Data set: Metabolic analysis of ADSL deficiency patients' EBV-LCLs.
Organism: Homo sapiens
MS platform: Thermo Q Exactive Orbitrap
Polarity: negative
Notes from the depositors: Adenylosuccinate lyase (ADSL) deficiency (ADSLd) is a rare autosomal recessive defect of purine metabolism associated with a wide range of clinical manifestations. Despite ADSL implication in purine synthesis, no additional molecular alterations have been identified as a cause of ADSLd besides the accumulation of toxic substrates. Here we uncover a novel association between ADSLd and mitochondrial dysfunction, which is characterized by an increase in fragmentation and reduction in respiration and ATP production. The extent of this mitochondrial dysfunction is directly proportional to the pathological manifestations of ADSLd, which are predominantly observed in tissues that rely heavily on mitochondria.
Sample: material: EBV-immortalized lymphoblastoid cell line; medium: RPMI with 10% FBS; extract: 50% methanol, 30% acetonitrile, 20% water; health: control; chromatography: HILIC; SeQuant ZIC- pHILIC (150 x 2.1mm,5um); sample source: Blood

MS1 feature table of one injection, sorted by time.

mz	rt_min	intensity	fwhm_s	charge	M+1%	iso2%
123.981	18.44	2.6e5	17	-	-	-
182.910	18.44	1.8e5	11	-	-	-
210.882	18.44	1.5e5	11	-	-	-
134.926	18.44	1.4e5	16	-	-	-
190.892	18.44	1.3e5	13	-	-	-
620.713	18.44	9.4e4	6	-	-	-
498.710	18.44	8.9e4	6	-	-	-
160.955	18.44	7.7e4	14	-	-	-
277.857	18.44	7.6e4	13	-	-	-
238.877	18.44	6.2e4	6	-	-	-
202.902	18.44	5.9e4	9	-	-	-
96.989	18.46	1.6e5	10	-	-	-
130.975	18.46	6.4e4	11	-	-	-
125.900	18.48	1.5e5	10	-	-	-
160.943	18.48	9.8e4	8	-	-	-
116.954	18.48	8.3e4	19	-	-	-
272.838	18.48	7.4e4	10	-	-	-
216.907	18.48	7.1e4	15	-	-	-
172.917	18.50	8.2e5	19	-	-	-
194.949	18.50	6.0e4	15	-	-	-
219.185	18.53	8.0e4	17	-	-	-
84.009	18.57	8.2e5	10	-	-	-
94.993	18.61	8.2e5	10	-	-	-
118.958	18.61	6.0e5	9	-	-	-
125.900	18.61	1.4e5	15	-	-	-
432.816	18.65	1.9e5	11	-	-	-
121.030	18.67	7.4e5	80	-	-	-
310.878	18.67	3.5e5	17	-	-	-
350.871	18.67	2.2e5	18	-	-	-
219.164	18.67	8.4e4	31	-	-	-
118.952	18.67	7.7e4	73	-	-	-
99.009	18.70	6.3e4	10	-	-	-
206.950	18.74	2.7e5	45	-	-	-
416.843	18.74	2.2e5	18	-	-	-
456.835	18.74	7.3e4	22	-	-	-
410.825	18.74	6.7e4	18	-	-	-
123.946	18.74	6.4e4	15	-	-	-
140.966	18.76	9.9e4	156	-	-	-
522.806	18.76	6.5e4	17	-	-	-
76.970	18.78	1.6e5	43	-	-	-
101.981	18.80	9.7e4	78	-	-	-
219.186	18.80	7.6e4	17	-	-	-
367.882	18.80	7.0e4	28	-	-	-
355.873	18.80	6.0e4	15	-	-	-
73.030	18.84	3.3e5	10	-	-	-
158.944	18.84	1.1e5	151	-	-	-
400.868	18.87	3.2e5	58	-	-	-
440.861	18.87	9.6e4	50	-	-	-
364.874	18.89	8.6e4	49	-	-	-
219.187	18.89	8.3e4	12	-	-	-
370.873	18.89	6.5e4	69	-	-	-
95.980	18.93	2.7e5	13	-	-	-
506.833	18.93	8.6e4	47	-	-	-
76.970	18.95	1.5e5	9	-	-	-
347.886	18.95	8.9e4	40	-	-	-
138.020	18.97	7.0e5	107	-	-	-
73.030	18.97	3.8e5	11	-	-	-
125.900	18.97	1.1e5	19	-	-	-
311.892	18.97	7.6e4	79	-	-	-
114.938	18.97	6.7e4	29	-	-	-
84.009	19.02	7.8e5	19	-	-	-
219.186	19.04	7.2e4	13	-	-	-
612.797	19.04	6.0e4	32	-	-	-
344.878	19.06	9.0e4	82	-	-	-
123.946	19.06	8.0e4	8	-	-	-
73.030	19.12	3.4e5	8	-	-	-
291.896	19.12	1.0e5	64	-	-	-
84.009	19.19	7.3e5	5	-	-	-
105.936	19.19	3.8e5	15	-	-	-
397.860	19.21	7.1e4	54	-	-	-
125.900	19.23	9.5e4	15	-	-	-
73.030	19.25	3.5e5	12	-	-	-
96.977	19.27	1.9e5	82	-	-	-
500.815	19.27	6.7e4	110	-	-	-
84.009	19.29	7.3e5	10	-	-	-
95.980	19.29	2.9e5	179	-	-	-
98.025	19.36	3.6e5	79	-	-	-
219.185	19.36	7.4e4	31	-	-	-
156.943	19.38	6.1e5	10	-	-	-
222.915	19.38	2.9e5	189	-	-	-
146.966	19.38	2.7e5	83	-	-	-
434.844	19.38	9.0e4	270	-	-	-
114.938	19.38	7.9e4	26	-	-	-
219.164	19.38	7.7e4	19	-	-	-
125.900	19.40	9.8e4	17	-	-	-
73.030	19.46	3.7e5	9	-	-	-
224.916	19.46	9.8e4	272	-	-	-
246.930	19.46	7.0e4	177	-	-	-
118.009	19.46	6.1e4	182	-	-	-
84.009	19.49	7.3e5	8	-	-	-
125.900	19.51	1.0e5	28	-	-	-
264.908	19.53	7.9e4	119	-	-	-
84.009	19.55	7.1e5	10	-	-	-
156.943	19.55	6.3e5	19	-	-	-
143.916	19.55	3.9e5	5	-	-	-
114.934	19.55	3.7e5	5	-	-	-
192.911	19.55	2.5e5	5	-	-	-
196.903	19.55	2.3e5	5	-	-	-
272.883	19.55	2.0e5	5	-	-	-
118.927	19.55	2.0e5	8	-	-	-
99.926	19.55	1.8e5	5	-	-	-
105.936	19.61	4.0e5	8	-	-	-
73.030	19.61	3.3e5	9	-	-	-
91.040	19.66	2.9e5	17	-	-	-
219.187	19.68	7.8e4	28	-	-	-
84.009	19.72	7.0e5	8	-	-	-
91.040	19.74	3.1e5	12	-	-	-
123.946	19.81	6.9e4	9	-	-	-
156.943	19.83	5.4e5	6	-	-	-
73.030	19.85	3.7e5	26	-	-	-
288.887	19.93	8.4e4	137	-	-	-
125.900	19.96	1.2e5	20	-	-	-
328.879	19.98	2.0e5	284	-	-	-
84.009	20.00	6.9e5	37	-	-	-
85.030	20.02	3.2e5	197	-	-	-
125.900	20.06	8.9e4	10	-	-	-
219.167	20.08	7.2e4	10	-	-	-
156.943	20.13	5.6e5	19	-	-	-
219.164	20.13	8.2e4	45	-	-	-
125.900	20.15	1.1e5	9	-	-	-
74.994	20.17	1.8e5	166	-	-	-
121.030	20.19	7.4e5	41	-	-	-
73.030	20.32	3.3e5	18	-	-	-
125.900	20.34	1.0e5	9	-	-	-
101.024	20.38	3.6e5	50	-	-	-
117.929	20.41	6.5e5	5	-	-	-
156.943	20.41	6.1e5	29	-	-	-
195.906	20.41	3.9e5	5	-	-	-
114.934	20.41	2.8e5	5	-	-	-
134.961	20.41	2.5e5	161	-	-	-
192.911	20.41	1.4e5	6	-	-	-
196.903	20.41	1.0e5	10	-	-	-
272.883	20.41	9.0e4	5	-	-	-
196.936	20.41	8.5e4	154	-	-	-
180.958	20.41	8.4e4	161	-	-	-
91.040	20.43	3.1e5	15	-	-	-
172.970	20.45	1.2e5	147	-	-	-
219.164	20.45	7.9e4	45	-	-	-
193.072	20.47	1.1e5	64	-	-	-
125.900	20.47	1.1e5	13	-	-	-
134.986	20.47	8.5e4	163	-	-	-
200.958	20.49	7.7e4	160	-	-	-
114.938	20.51	8.0e4	27	-	-	-
99.009	20.51	6.6e4	159	-	-	-
219.187	20.55	7.7e4	22	-	-	-
100.988	20.55	6.0e4	8	-	-	-
91.040	20.58	3.3e5	11	-	-	-
84.009	20.60	6.8e5	9	-	-	-
175.061	20.60	1.7e5	65	-	-	-
191.056	20.62	7.0e4	67	-	-	-
73.030	20.64	3.5e5	9	-	-	-
147.030	20.64	1.6e5	56	-	-	-
125.900	20.64	1.1e5	11	-	-	-
114.952	20.64	6.4e4	128	-	-	-
87.009	20.66	2.5e5	173	-	-	-
188.093	20.68	8.4e4	49	-	-	-
120.972	20.70	3.2e5	173	-	-	-
191.020	20.72	2.2e5	164	-	-	-
84.009	20.75	5.9e5	9	-	-	-
219.185	20.79	7.0e4	18	-	-	-
73.030	20.81	3.4e5	10	-	-	-
262.908	20.85	2.0e5	276	-	-	-
125.900	20.87	1.1e5	9	-	-	-
84.009	20.90	6.8e5	5	-	-	-
156.943	20.90	5.2e5	28	-	-	-
114.938	20.94	8.3e4	22	-	-	-
73.030	20.96	3.3e5	6	-	-	-
125.900	21.02	1.1e5	9	-	-	-
219.186	21.02	8.2e4	28	-	-	-
80.917	21.11	3.2e5	18	-	-	-
125.900	21.13	1.5e5	14	-	-	-
200.986	21.15	7.2e4	46	-	-	-
105.936	21.17	5.8e5	6	-	-	-
195.906	21.17	1.5e5	41	-	-	-
80.917	21.19	3.7e5	29	-	-	-
80.965	21.19	2.5e5	188	-	-	-
235.122	21.19	6.0e4	17	-	-	-
98.025	21.21	3.4e5	38	-	-	-
84.009	21.23	7.3e5	23	-	-	-
78.919	21.23	3.2e5	24	-	-	-
105.936	21.28	7.1e5	6	-	-	-
121.030	21.30	7.6e5	45	-	-	-
125.900	21.34	1.7e5	12	-	-	-
73.030	21.41	3.9e5	14	-	-	-
219.164	21.41	8.1e4	18	-	-	-
219.167	21.43	9.5e4	18	-	-	-
80.012	21.45	2.9e5	97	-	-	-
146.966	21.47	3.8e5	45	-	-	-
125.900	21.47	1.6e5	15	-	-	-
219.187	21.47	8.7e4	27	-	-	-
84.009	21.55	6.9e5	13	-	-	-
78.919	21.55	3.4e5	61	-	-	-
125.900	21.55	1.8e5	29	-	-	-
219.186	21.58	8.3e4	9	-	-	-
144.975	21.64	7.2e5	31	-	-	-
73.030	21.66	3.8e5	15	-	-	-
80.917	21.66	3.4e5	9	-	-	-
98.025	21.68	3.5e5	23	-	-	-
114.936	21.68	8.1e4	42	-	-	-
94.993	21.71	4.7e5	10	-	-	-
